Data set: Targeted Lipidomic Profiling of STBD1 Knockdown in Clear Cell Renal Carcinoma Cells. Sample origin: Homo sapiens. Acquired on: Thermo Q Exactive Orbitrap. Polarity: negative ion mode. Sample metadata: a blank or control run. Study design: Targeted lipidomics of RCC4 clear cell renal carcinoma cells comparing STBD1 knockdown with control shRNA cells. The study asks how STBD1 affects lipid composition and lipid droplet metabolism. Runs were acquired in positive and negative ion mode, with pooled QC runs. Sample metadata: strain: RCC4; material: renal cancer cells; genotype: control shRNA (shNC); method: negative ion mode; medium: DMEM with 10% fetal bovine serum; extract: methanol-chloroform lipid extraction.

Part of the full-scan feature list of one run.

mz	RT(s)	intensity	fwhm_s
358.847	60	3.2e4	8
711.062	60	2.7e4	8
255.160	60	2.6e4	30
564.814	60	2.6e4	8
550.089	60	2.6e4	8
414.862	60	2.5e4	6
321.982	60	2.5e4	8
238.836	60	2.5e4	11
582.878	60	2.4e4	13
446.901	60	2.4e4	19
546.840	60	2.2e4	8
225.149	60	2.1e4	19
209.118	60	2.1e4	11
544.826	60	2.0e4	8
253.181	60	1.9e4	11
209.081	60	1.5e4	13
233.930	60	1.5e4	11
323.223	60	1.4e4	14
333.136	61	1.1e5	9
378.919	61	7.8e4	8
242.943	61	7.6e4	9
439.354	61	6.9e4	8
421.227	61	6.8e4	6
386.863	61	4.7e4	8
346.872	61	3.8e4	11
548.841	61	3.7e4	9
314.868	61	3.2e4	6
383.983	61	2.7e4	8
494.822	61	2.4e4	13
211.097	61	2.3e4	17
532.866	61	2.2e4	13
236.820	61	2.1e4	14
241.181	61	2.0e4	65
416.192	61	2.0e4	8
341.270	61	1.7e4	26
340.868	61	1.7e4	14
287.223	61	1.6e4	19
229.181	61	1.5e4	38
359.208	61	1.4e4	17
409.096	63	5.1e4	8
447.113	63	4.6e4	6
239.815	63	4.4e4	14
564.122	63	3.9e4	6
538.062	63	3.1e4	11
201.149	63	2.9e4	18
259.927	63	2.9e4	13
438.099	63	2.3e4	6
371.901	63	2.1e4	10
201.865	63	2.1e4	8
327.888	65	1.0e5	11
212.911	65	8.9e4	19
298.894	65	7.1e4	21
550.223	65	6.9e4	6
220.846	65	6.3e4	10
224.839	65	3.9e4	13
256.874	65	3.1e4	33
672.098	65	2.8e4	6
258.872	65	2.4e4	13
240.813	65	2.3e4	13
369.943	65	2.3e4	6
440.866	65	2.2e4	6
207.931	65	2.1e4	18
316.860	65	2.0e4	6
244.953	65	1.9e4	43
214.859	65	1.8e4	21
362.876	65	1.6e4	37
202.849	65	1.4e4	24
274.896	66	1.1e5	6
243.906	66	9.2e4	10
260.899	66	9.1e4	18
311.169	66	8.5e4	13
243.914	66	6.2e4	16
228.854	66	6.1e4	24
240.911	66	4.0e4	13
213.819	66	3.5e4	29
216.846	66	3.1e4	22
244.849	66	2.8e4	24
244.904	66	2.8e4	8
217.854	66	2.6e4	21
271.909	66	2.1e4	19
453.191	66	1.8e4	10
229.854	66	1.8e4	10
303.899	68	6.9e4	22
401.881	68	5.2e4	14
283.782	68	4.2e4	14
215.817	68	2.5e4	40
510.869	68	1.8e4	30
306.907	68	1.5e4	10
235.827	68	1.3e4	19
447.973	69	7.1e4	8
385.886	69	4.1e4	18
297.782	69	3.7e4	18
567.830	69	3.6e4	16
458.001	69	3.4e4	8
664.066	69	3.2e4	19
453.852	69	2.4e4	14
439.940	69	2.3e4	8
441.829	69	2.2e4	14
298.790	69	2.1e4	19
325.724	69	2.0e4	13
